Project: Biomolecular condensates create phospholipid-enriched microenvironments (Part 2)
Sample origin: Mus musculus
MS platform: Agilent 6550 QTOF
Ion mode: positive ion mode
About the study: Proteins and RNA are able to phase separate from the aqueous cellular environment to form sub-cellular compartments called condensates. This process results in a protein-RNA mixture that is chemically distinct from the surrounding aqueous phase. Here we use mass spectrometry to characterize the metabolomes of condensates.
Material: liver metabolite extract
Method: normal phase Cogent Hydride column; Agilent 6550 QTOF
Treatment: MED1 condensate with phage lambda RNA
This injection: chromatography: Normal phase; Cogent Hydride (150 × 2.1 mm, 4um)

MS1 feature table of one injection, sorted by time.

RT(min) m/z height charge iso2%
26.46 337.1 1.3e4 - -
26.46 349.0 3.9e3 - -
26.46 283.3 3.5e3 - -
26.48 462.1 2.0e4 - -
26.48 629.2 1.4e4 - -
26.48 213.2 4.2e3 - -
26.48 88.1 3.9e3 - -
26.50 433.2 8.8e3 - -
26.50 342.2 4.1e3 - -
26.50 450.3 4.1e3 - -
26.50 231.1 2.9e3 - -
26.51 117.1 3.7e4 - -
26.51 149.1 1.5e4 - -
26.51 645.1 1.3e4 1 -
26.51 667.1 7.9e3 - -
26.51 153.1 6.9e3 - -
26.51 199.1 3.9e3 - -
26.53 683.1 7.7e3 - -
26.53 187.1 6.6e3 - -
26.53 375.0 4.8e3 - -
26.54 353.0 3.0e4 - -
26.54 721.0 5.6e3 - -
26.54 411.0 3.8e3 - -
26.56 391.0 1.1e4 - -
26.56 209.0 4.5e3 - -
26.58 236.2 2.6e4 - -
26.58 212.2 1.3e4 - -
26.58 226.2 1.2e4 - -
26.58 130.1 1.2e4 - -
26.58 428.9 6.3e3 - -
26.58 287.2 4.8e3 - -
26.59 143.1 2.3e4 - -
26.59 129.1 1.7e4 - -
26.59 255.2 1.0e4 1 -
26.59 124.1 8.7e3 - -
26.59 227.2 5.8e3 - -
26.59 466.9 4.6e3 - -
26.59 84.1 4.4e3 - -
26.61 482.9 3.4e4 - -
26.61 580.9 2.9e4 - -
26.61 678.8 2.7e4 - -
26.61 316.9 2.4e4 - -
26.61 242.3 2.4e4 1 -
26.61 284.1 2.3e4 - -
26.61 223.0 2.3e4 - -
26.61 432.9 2.3e4 - -
26.61 209.1 2.2e4 - -
26.61 218.9 2.1e4 - -
26.61 41.0 2.0e4 - -
26.61 137.9 1.7e4 - -
26.61 776.8 1.6e4 - -
26.61 235.9 1.6e4 - -
26.61 278.2 1.5e4 1 -
26.61 582.9 1.4e4 - -
26.61 130.1 1.4e4 - -
26.61 233.1 1.4e4 - -
26.61 119.1 1.2e4 - -
26.61 116.1 1.2e4 - -
26.61 194.1 1.2e4 - -
26.61 484.9 1.2e4 - -
26.61 222.2 1.1e4 - -
26.61 206.1 1.1e4 - -
26.61 414.9 1.1e4 - -
26.61 227.1 9.9e3 - -
26.61 185.1 9.8e3 - -
26.61 120.9 9.7e3 - -
26.61 234.2 9.6e3 - -
26.61 150.1 9.5e3 - -
26.61 122.1 9.1e3 - -
26.61 421.0 9.0e3 - -
26.61 161.1 7.9e3 - -
26.61 205.1 6.2e3 - -
26.61 207.1 5.4e3 - -
26.61 252.2 5.2e3 - -
26.61 196.1 5.1e3 - -
26.61 85.0 5.0e3 - -
26.61 153.1 4.9e3 - -
26.61 218.1 4.8e3 - -
26.61 923.0 4.8e3 - -
26.61 169.1 4.7e3 - -
26.61 250.1 4.6e3 - -
26.61 223.1 4.1e3 - -
26.61 133.1 4.1e3 - -
26.61 248.2 3.5e3 - -
26.61 368.0 3.5e3 - -
26.61 207.1 3.3e3 - -
26.61 230.2 3.1e3 - -
26.61 240.2 3.1e3 - -
26.61 140.1 3.0e3 - -
26.61 250.2 2.9e3 - -
26.61 97.0 2.7e3 - -
26.63 265.1 2.8e4 1 -
26.63 115.1 2.7e4 - -
26.63 88.1 2.1e4 - -
26.63 155.1 1.9e4 - -
26.63 125.1 1.9e4 - -
26.63 193.1 1.8e4 - -
26.63 116.1 1.6e4 - -
26.63 192.1 1.6e4 - -
26.63 116.1 1.5e4 - -
26.63 86.1 1.3e4 - -
26.63 142.1 1.3e4 - -
26.63 97.1 1.3e4 - -
26.63 128.1 1.2e4 - -
26.63 383.0 1.2e4 - -
26.63 155.1 1.1e4 - -
26.63 109.1 1.1e4 - -
26.63 130.2 1.1e4 - -
26.63 99.1 9.6e3 - -
26.63 122.1 9.5e3 - -
26.63 162.1 8.8e3 - -
26.63 157.1 8.3e3 - -
26.63 95.1 7.5e3 - -
26.63 102.1 6.5e3 - -
26.63 182.2 6.4e3 - -
26.63 108.1 6.3e3 - -
26.63 421.9 5.7e3 - -
26.63 164.1 5.5e3 - -
26.63 214.2 5.3e3 - -
26.63 182.1 4.7e3 - -
26.63 166.1 4.6e3 - -
26.63 184.2 3.7e3 - -
26.63 152.1 3.0e3 - -
26.63 219.2 3.0e3 - -
26.63 167.2 2.5e3 - -
26.64 176.1 3.7e4 1 -
26.64 124.1 3.4e4 - -
26.64 128.1 2.3e4 - -
26.64 110.1 1.7e4 - -
26.64 246.2 1.5e4 - -
26.64 126.1 1.3e4 - -
26.64 154.1 1.3e4 - -
26.64 100.1 1.3e4 - -
26.64 123.1 1.3e4 - -
26.64 850.9 1.1e4 1 -
26.64 167.1 1.0e4 - -
26.64 188.2 9.5e3 - -
26.64 189.2 7.9e3 - -
26.64 203.1 7.4e3 - -
26.64 852.9 7.3e3 - -
26.64 168.1 7.0e3 - -
26.64 181.1 5.6e3 - -
26.64 164.1 5.0e3 - -
26.64 277.1 5.0e3 - -
26.64 114.1 4.9e3 - -
26.64 292.2 4.2e3 - -
26.64 98.1 3.8e3 - -
26.64 441.3 3.5e3 - -
26.64 142.1 3.3e3 - -
26.64 144.1 2.5e3 - -
26.66 161.1 1.2e4 - -
26.66 320.2 9.2e3 1 -
26.66 812.9 7.1e3 - -
26.66 189.1 4.8e3 - -
26.66 95.0 4.2e3 - -
26.66 329.2 3.8e3 - -
26.66 814.9 3.5e3 - -
26.66 259.2 3.3e3 - -
26.66 72.1 2.7e3 - -
26.68 119.1 1.8e4 - -
26.68 759.0 5.9e3 - -
26.68 777.0 5.8e3 - -
26.68 298.2 4.6e3 - -
26.68 301.2 4.3e3 - -
26.68 285.2 4.0e3 - -
26.68 229.2 3.8e3 - -
26.68 99.1 3.5e3 - -
26.68 355.3 3.4e3 - -
26.68 796.9 3.3e3 - -
26.68 205.2 3.0e3 - -
26.68 383.3 2.8e3 - -
26.68 181.2 2.5e3 - -
26.68 145.1 2.1e3 - -
26.68 836.9 1.7e3 - -
26.69 775.0 1.5e4 1 -
26.69 255.2 5.9e3 - -
26.69 739.0 5.8e3 - -
26.69 834.9 4.0e3 - -
26.69 146.2 3.8e3 - -
26.69 327.3 3.4e3 - -
26.69 355.0 2.7e3 - -
26.69 355.1 2.3e3 - -
26.71 176.1 3.9e4 - -
26.71 737.0 1.6e4 1 -
26.71 383.3 1.4e4 - -
26.71 153.1 1.1e4 - -
26.71 421.3 3.9e3 - -
26.71 245.2 2.9e3 - -
26.71 313.2 2.8e3 - -
26.71 1105.0 2.2e3 - -
26.73 384.0 1.3e4 - -
26.73 461.4 1.1e4 - -
26.73 721.0 7.1e3 - -
26.73 180.1 5.9e3 - -
26.73 191.1 5.5e3 - -
26.73 1067.1 4.3e3 - -
26.73 343.3 4.1e3 - -
26.73 231.1 3.9e3 - -
26.73 172.1 3.8e3 - -
26.73 315.2 3.6e3 - -
